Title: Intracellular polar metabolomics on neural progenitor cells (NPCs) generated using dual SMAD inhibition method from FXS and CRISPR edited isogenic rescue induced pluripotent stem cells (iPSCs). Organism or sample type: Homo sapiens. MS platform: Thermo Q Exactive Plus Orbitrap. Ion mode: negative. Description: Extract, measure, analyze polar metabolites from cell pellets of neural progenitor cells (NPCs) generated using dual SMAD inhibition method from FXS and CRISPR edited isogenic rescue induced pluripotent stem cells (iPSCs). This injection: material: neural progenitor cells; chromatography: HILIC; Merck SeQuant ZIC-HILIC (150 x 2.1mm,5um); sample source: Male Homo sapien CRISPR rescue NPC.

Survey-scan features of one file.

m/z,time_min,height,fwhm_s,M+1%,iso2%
147.066,8.05,6.0e5,6,-,-
93.008,8.05,5.9e5,6,-,-
83.012,8.05,5.7e5,41,-,-
124.050,8.05,5.3e5,6,-,-
108.019,8.05,5.2e5,6,-,-
154.946,8.05,5.2e5,16,-,-
198.078,8.05,4.8e5,4,-,-
173.045,8.05,4.7e5,16,-,-
144.056,8.05,4.6e5,4,-,-
213.089,8.05,3.8e5,6,-,-
146.071,8.05,3.7e5,4,-,-
177.077,8.05,3.6e5,4,-,-
225.089,8.05,3.5e5,3,-,-
210.078,8.05,3.5e5,14,-,-
382.551,8.05,3.4e5,11,8,-
183.067,8.05,3.0e5,4,-,-
228.089,8.05,2.9e5,4,-,-
298.114,8.05,2.8e5,10,-,-
200.093,8.05,2.7e5,4,-,-
116.024,8.05,2.6e5,4,-,-
108.038,8.05,2.5e5,6,-,-
108.055,8.05,2.5e5,6,-,-
161.082,8.05,2.3e5,4,-,-
152.046,8.05,2.2e5,4,-,-
196.061,8.05,2.2e5,4,-,-
138.066,8.05,2.1e5,6,-,-
119.060,8.05,2.1e5,4,-,-
135.066,8.05,1.9e5,4,-,-
193.072,8.05,1.7e5,13,-,-
118.979,8.05,1.6e5,11,-,-
218.104,8.05,1.4e5,10,-,-
226.073,8.05,1.4e5,9,-,-
96.055,8.05,1.4e5,6,-,-
229.083,8.05,1.4e5,20,-,-
224.094,8.05,1.4e5,4,-,-
242.104,8.05,1.4e5,4,-,-
180.059,8.05,1.3e5,13,-,-
230.068,8.05,1.3e5,34,-,-
204.088,8.05,1.2e5,7,-,-
230.104,8.05,1.2e5,3,-,-
251.105,8.05,1.2e5,4,-,-
215.056,8.05,1.1e5,11,-,-
244.084,8.05,9.7e4,4,-,-
167.057,8.05,9.7e4,9,-,-
161.037,8.05,9.6e4,16,-,-
267.100,8.05,9.6e4,4,-,-
252.100,8.05,9.3e4,4,-,-
138.055,8.05,9.0e4,17,-,-
222.078,8.05,8.9e4,4,-,-
227.068,8.05,8.8e4,4,-,-
254.698,8.05,8.7e4,7,-,-
257.115,8.05,8.3e4,4,-,-
221.067,8.05,7.8e4,4,-,-
234.099,8.05,7.5e4,4,-,-
282.066,8.06,3.2e5,17,8,-
80.964,8.08,5.7e5,24,-,-
366.109,8.08,4.4e5,11,-,-
72.992,8.08,3.5e5,26,-,-
106.980,8.08,2.5e5,16,-,-
239.140,8.08,1.7e5,24,12,-
140.071,8.08,1.4e5,24,-,-
110.974,8.08,1.4e5,17,-,-
103.998,8.08,1.2e5,27,-,-
221.012,8.08,1.1e5,13,-,-
359.120,8.08,1.0e5,9,-,-
401.076,8.08,7.8e4,6,-,-
298.990,8.08,7.5e4,10,-,-
333.059,8.08,7.4e4,10,-,-
237.091,8.08,6.0e5,13,10,4
247.040,8.10,3.2e5,17,7,27
325.184,8.10,3.1e5,21,-,-
123.901,8.10,2.4e5,37,-,-
212.075,8.10,1.1e5,18,-,-
434.097,8.10,7.7e4,9,-,-
238.108,8.10,7.5e4,30,-,-
339.078,8.10,7.4e4,10,-,-
294.029,8.11,3.3e5,10,9,5
262.050,8.11,2.9e5,9,-,-
280.030,8.11,9.0e4,10,-,-
363.110,8.11,8.5e4,9,-,-
477.166,8.11,7.7e4,16,24,-
114.055,8.13,7.1e5,18,-,-
293.027,8.13,6.7e5,11,-,-
364.106,8.13,3.1e5,8,11,-
116.070,8.13,2.6e5,217,-,-
242.991,8.13,1.6e5,5,-,-
144.029,8.13,1.5e5,6,-,-
367.082,8.13,1.3e5,9,28,-
254.015,8.13,9.2e4,7,-,-
403.103,8.13,9.1e4,9,-,-
358.008,8.13,8.6e4,9,-,-
319.027,8.15,8.6e5,9,8,8
171.067,8.15,8.3e5,8,-,-
130.040,8.15,7.7e5,7,-,-
175.061,8.15,7.6e5,11,-,-
105.045,8.15,7.4e5,7,-,-
288.076,8.15,6.2e5,7,10,-
189.077,8.15,5.4e5,8,-,-
172.062,8.15,5.0e5,8,-,-
187.062,8.15,4.8e5,11,-,-
216.088,8.15,4.5e5,48,-,-
146.035,8.15,3.3e5,6,-,-
119.024,8.15,3.3e5,17,-,-
184.062,8.15,3.2e5,6,-,-
151.050,8.15,3.1e5,11,-,-
116.024,8.15,3.1e5,7,-,-
133.040,8.15,2.7e5,6,-,-
281.978,8.15,2.5e5,7,-,-
164.046,8.15,2.5e5,6,-,-
212.094,8.15,2.3e5,6,-,-
191.056,8.15,2.1e5,16,-,-
190.017,8.15,2.1e5,10,-,-
211.073,8.15,2.0e5,10,-,-
139.050,8.15,2.0e5,11,-,-
241.083,8.15,1.9e5,22,-,-
111.055,8.15,1.8e5,6,-,-
164.082,8.15,1.8e5,6,-,-
148.062,8.15,1.8e5,11,-,-
120.019,8.15,1.5e5,6,-,-
397.004,8.15,1.4e5,9,16,-
188.093,8.15,1.4e5,6,-,-
199.062,8.15,1.4e5,11,-,-
139.006,8.15,1.3e5,14,-,-
203.056,8.15,1.3e5,8,-,-
185.046,8.15,1.3e5,6,-,-
212.057,8.15,1.2e5,9,-,-
142.040,8.15,1.2e5,7,-,-
124.987,8.15,1.0e5,10,-,-
150.041,8.15,1.0e5,11,-,-
137.071,8.15,9.5e4,21,-,-
385.092,8.15,8.8e4,9,-,-
457.168,8.15,3.8e5,9,17,18
420.119,8.15,1.2e5,9,12,54
359.158,8.15,9.7e4,13,-,-
589.210,8.15,8.2e4,10,24,-
436.113,8.15,7.5e4,8,-,-
313.113,8.17,6.1e5,17,15,-
346.056,8.17,5.4e5,11,-,-
175.014,8.17,4.5e5,17,-,-
337.089,8.17,2.4e5,13,-,-
278.034,8.17,2.0e5,9,-,-
129.054,8.17,1.9e5,47,-,-
352.089,8.17,1.5e5,10,-,-
171.138,8.17,1.4e5,23,-,-
174.012,8.17,1.4e5,17,-,-
365.135,8.17,1.3e5,14,-,-
171.102,8.17,1.3e5,26,-,-
79.956,8.17,1.0e5,13,-,-
529.172,8.17,1.0e5,20,-,-
362.078,8.17,9.8e4,10,-,-
398.076,8.17,9.3e4,10,-,-
309.110,8.17,9.2e4,11,-,-
318.076,8.18,4.0e5,12,-,-
363.074,8.18,3.8e5,9,12,-
276.064,8.18,3.0e5,13,8,4
330.131,8.18,8.5e4,21,-,-
250.039,8.20,6.6e5,10,10,4
87.044,8.20,6.4e5,16,-,-
319.078,8.20,5.8e5,12,14,-
241.012,8.20,3.8e5,10,-,-
199.170,8.20,1.7e5,48,-,-
300.040,8.20,1.6e5,14,-,-
99.055,8.20,1.4e5,14,-,-
205.159,8.20,1.2e5,23,-,-
245.078,8.20,1.0e5,10,-,-
356.150,8.20,8.4e4,17,-,-
254.015,8.20,7.4e4,7,-,-
282.029,8.20,2.3e5,10,-,-
84.044,8.22,2.3e5,14,-,-
175.010,8.22,2.0e5,6,-,-
121.032,8.22,1.5e5,6,-,-
73.568,8.22,1.4e5,7,-,-
236.023,8.22,8.4e4,10,-,-
125.034,8.24,8.4e5,16,-,-
255.100,8.24,1.8e5,9,-,-
243.100,8.24,1.7e5,6,-,-
126.018,8.24,1.7e5,23,-,-
771.122,8.24,1.6e5,8,-,-
201.019,8.24,1.5e5,8,-,-
341.051,8.24,1.5e5,6,-,-
232.084,8.24,1.5e5,4,-,-
97.181,8.24,1.3e5,11,-,-
246.099,8.24,1.3e5,4,-,-
356.976,8.24,1.0e5,20,-,-
258.100,8.24,9.8e4,3,-,-
227.068,8.24,9.4e4,4,-,-
235.073,8.24,9.3e4,4,-,-
286.105,8.24,8.0e4,8,-,-
257.078,8.25,5.9e5,11,16,-
167.043,8.27,6.4e5,16,-,-
101.071,8.27,5.9e5,14,-,-
145.005,8.27,2.1e5,11,-,-
108.044,8.27,2.0e5,50,-,-
290.088,8.27,1.7e5,11,-,-
145.078,8.27,1.6e5,8,-,-
808.171,8.27,1.4e5,7,-,-
144.001,8.27,1.4e5,30,-,-
259.057,8.27,1.3e5,11,-,-
228.051,8.27,1.2e5,21,-,-
102.018,8.27,1.1e5,13,-,-
352.061,8.27,1.1e5,10,-,-
375.037,8.27,9.4e4,8,-,-
92.974,8.27,8.6e4,8,-,-
297.244,8.27,8.6e4,135,-,-
378.073,8.27,7.7e4,11,-,-
359.043,8.27,6.7e5,8,19,3
234.991,8.29,7.0e5,11,4,3
365.036,8.29,2.8e5,10,20,-
542.059,8.29,2.6e5,14,-,-
358.047,8.29,2.0e5,7,-,-
169.097,8.29,1.7e5,52,-,-
179.082,8.29,1.7e5,11,-,-
275.089,8.29,1.2e5,13,13,-
367.052,8.29,1.1e5,14,-,-
181.050,8.29,9.2e4,8,-,-
343.199,8.29,8.8e4,20,-,-
278.999,8.29,8.7e4,13,-,-
330.980,8.30,3.5e5,14,15,-
343.076,8.30,9.0e4,11,-,-
351.057,8.31,6.3e5,8,-,-
379.069,8.32,2.1e5,8,12,-
108.019,8.34,8.1e5,6,-,-
186.078,8.34,8.1e5,6,-,-
80.964,8.34,7.7e5,17,-,-
130.040,8.34,7.7e5,6,-,-
81.044,8.34,7.6e5,6,-,-
110.035,8.34,7.3e5,6,-,-
171.067,8.34,7.3e5,7,-,-
82.040,8.34,7.2e5,6,-,-
159.067,8.34,7.1e5,6,-,-
123.055,8.34,7.0e5,13,-,-
150.066,8.34,7.0e5,6,-,-
107.043,8.34,6.9e5,6,-,-
124.050,8.34,6.9e5,6,-,-
95.024,8.34,5.9e5,6,-,-
175.032,8.34,5.7e5,7,-,-
189.003,8.34,5.5e5,13,-,-
162.066,8.34,5.0e5,6,-,-
198.078,8.34,4.5e5,6,-,-
86.023,8.34,4.4e5,23,-,-
137.034,8.34,4.4e5,34,-,-
173.082,8.34,4.3e5,6,-,-
99.019,8.34,4.3e5,6,-,-
189.077,8.34,4.1e5,6,-,-
144.056,8.34,3.8e5,6,-,-
138.066,8.34,3.8e5,6,-,-
205.061,8.34,3.7e5,11,-,-
202.072,8.34,3.6e5,7,-,-
108.038,8.34,3.5e5,6,-,-
146.035,8.34,3.3e5,6,-,-
96.008,8.34,3.2e5,6,-,-
190.073,8.34,3.2e5,6,-,-
109.003,8.34,3.0e5,45,-,-
135.055,8.34,2.9e5,6,-,-
97.039,8.34,2.9e5,7,-,-
110.043,8.34,2.8e5,4,-,-
111.055,8.34,2.6e5,6,-,-
174.951,8.34,2.3e5,4,-,-
108.055,8.34,2.2e5,6,-,-
94.976,8.34,2.1e5,7,-,-
95.012,8.34,1.7e5,16,-,-
119.060,8.34,1.7e5,6,-,-
223.072,8.34,1.7e5,17,-,-
232.084,8.34,1.5e5,4,-,-
141.066,8.34,1.4e5,17,-,-
242.067,8.34,1.3e5,15,-,-
187.072,8.34,1.3e5,10,-,-
100.003,8.34,1.2e5,7,-,-
240.051,8.34,1.1e5,18,-,-
274.105,8.34,1.0e5,11,-,-
238.072,8.34,1.0e5,16,-,-
189.040,8.34,9.4e4,7,-,-
238.084,8.34,9.3e4,4,-,-
303.039,8.34,9.1e4,11,-,-
305.063,8.34,8.4e4,8,-,-
488.182,8.34,2.4e5,10,27,-
371.083,8.34,1.3e5,11,15,-
73.028,8.36,7.7e5,6,-,-
466.124,8.36,4.3e5,10,18,-
337.078,8.36,3.2e5,7,22,-
127.039,8.36,1.6e5,23,-,-
517.141,8.36,1.5e5,13,27,-
148.014,8.36,1.4e5,6,-,-
450.129,8.37,3.0e5,13,16,-
353.073,8.37,2.1e5,8,-,-
175.032,8.39,5.4e5,7,-,-
135.970,8.39,2.0e5,44,-,-
121.032,8.39,1.8e5,18,-,-
254.067,8.39,1.7e5,19,-,-
537.168,8.39,8.0e4,7,-,-
377.086,8.39,2.9e5,11,17,-
473.163,8.39,2.7e5,7,18,-
117.054,8.41,2.2e5,11,-,-
232.065,8.41,1.6e5,11,-,-
94.991,8.41,1.4e5,14,-,-
503.162,8.41,1.3e5,7,21,-
530.173,8.41,1.2e5,7,17,-
299.097,8.41,1.1e5,10,-,-
305.012,8.41,8.6e4,6,-,-
366.130,8.41,8.2e4,13,-,-
484.880,8.41,7.5e4,11,-,-
170.045,8.43,6.6e5,11,-,-
154.946,8.43,6.2e5,7,-,-
471.105,8.43,1.9e5,9,25,-
173.957,8.43,1.8e5,14,-,-
126.055,8.43,1.5e5,48,-,-
102.026,8.43,1.4e5,11,-,-
379.083,8.43,1.3e5,11,13,-
364.089,8.43,1.2e5,7,-,-
100.984,8.43,9.4e4,13,-,-
412.032,8.44,2.2e5,10,10,-
302.100,8.44,2.1e5,11,24,-
670.175,8.44,1.0e5,9,26,-
144.066,8.46,7.8e5,11,-,-
91.029,8.46,6.9e5,4,-,-
90.984,8.46,3.1e5,7,-,-
208.934,8.46,2.7e5,10,-,-
232.924,8.46,1.9e5,11,-,-
157.013,8.46,1.7e5,21,-,-
265.019,8.46,1.5e5,9,-,-
171.102,8.46,1.5e5,17,-,-
224.056,8.46,1.5e5,14,-,-
377.002,8.46,1.4e5,10,-,-
174.954,8.46,1.2e5,9,-,-
236.056,8.46,1.2e5,15,-,-
74.992,8.46,1.1e5,21,-,-
152.034,8.46,1.1e5,9,-,-
209.030,8.46,1.1e5,11,-,-
242.991,8.46,1.0e5,10,-,-
251.071,8.46,9.9e4,9,-,-
110.974,8.46,9.2e4,9,-,-
189.053,8.46,9.1e4,7,-,-
391.094,8.46,7.7e4,13,-,-
204.051,8.48,8.3e5,11,-,-
193.035,8.48,4.1e5,13,-,-
162.022,8.48,2.0e5,9,-,-
140.071,8.48,1.2e5,11,-,-
139.006,8.48,1.2e5,10,-,-
210.931,8.48,1.2e5,10,-,-
194.905,8.48,1.1e5,11,-,-
183.066,8.48,1.1e5,6,-,-
137.939,8.48,9.0e4,13,-,-
359.169,8.48,7.8e4,13,-,-
333.059,8.48,7.8e4,13,-,-
657.125,8.48,1.3e5,14,-,-
329.062,8.48,9.4e4,16,-,-
243.062,8.50,5.6e5,13,-,-
182.045,8.50,3.2e5,9,-,-
306.100,8.50,2.2e5,13,-,-
370.137,8.50,1.6e5,14,15,-
138.055,8.50,1.4e5,26,-,-
265.083,8.50,1.2e5,9,-,-
324.093,8.50,9.0e4,13,-,-
122.975,8.50,8.5e4,7,-,-
306.027,8.51,9.6e4,6,-,-
77.968,8.53,6.1e5,58,-,-
635.144,8.53,6.0e5,10,-,-
80.964,8.53,5.6e5,14,-,-
160.006,8.53,4.1e5,14,-,-
94.976,8.53,2.1e5,14,-,-
295.093,8.53,1.8e5,14,-,-
265.148,8.53,1.5e5,14,-,-
94.992,8.53,1.5e5,13,-,-
210.088,8.53,1.4e5,9,-,-
613.161,8.53,6.2e5,9,23,-
228.099,8.53,1.3e5,9,-,-
651.108,8.53,9.3e4,10,-,-
488.028,8.53,9.1e4,11,-,-
90.985,8.55,8.0e5,10,-,-
156.066,8.55,4.2e5,13,-,-
76.519,8.55,1.9e5,13,-,-
116.016,8.55,1.9e5,11,-,-
143.045,8.55,1.6e5,10,-,-
304.061,8.55,1.4e5,13,-,-
132.041,8.55,8.3e4,16,-,-
92.974,8.55,7.7e4,9,-,-
288.066,8.56,6.0e5,12,-,-
382.100,8.56,5.5e5,10,15,-
338.066,8.56,1.5e5,11,-,-
152.534,8.57,4.9e5,11,-,-
266.090,8.57,3.2e5,9,-,-
254.078,8.57,2.4e5,13,-,-
94.982,8.57,2.3e5,10,-,-
261.055,8.57,1.7e5,9,-,-
262.087,8.57,1.2e5,9,-,-
146.057,8.57,1.2e5,6,-,-
264.109,8.57,1.2e5,11,-,-
344.032,8.57,7.6e4,14,-,-
305.045,8.58,1.9e5,11,-,-
636.148,8.58,1.6e5,14,-,-
488.162,8.58,1.4e5,11,-,-
309.084,8.58,9.7e4,14,-,-
632.269,8.58,9.2e4,11,36,-
599.195,8.58,7.9e4,10,-,-
550.128,8.58,7.7e4,6,-,-
328.059,8.60,7.1e5,16,-,-
177.033,8.60,2.3e5,11,-,-
273.092,8.60,1.7e5,11,-,-
209.056,8.60,1.4e5,9,-,-
306.048,8.60,1.2e5,13,-,-
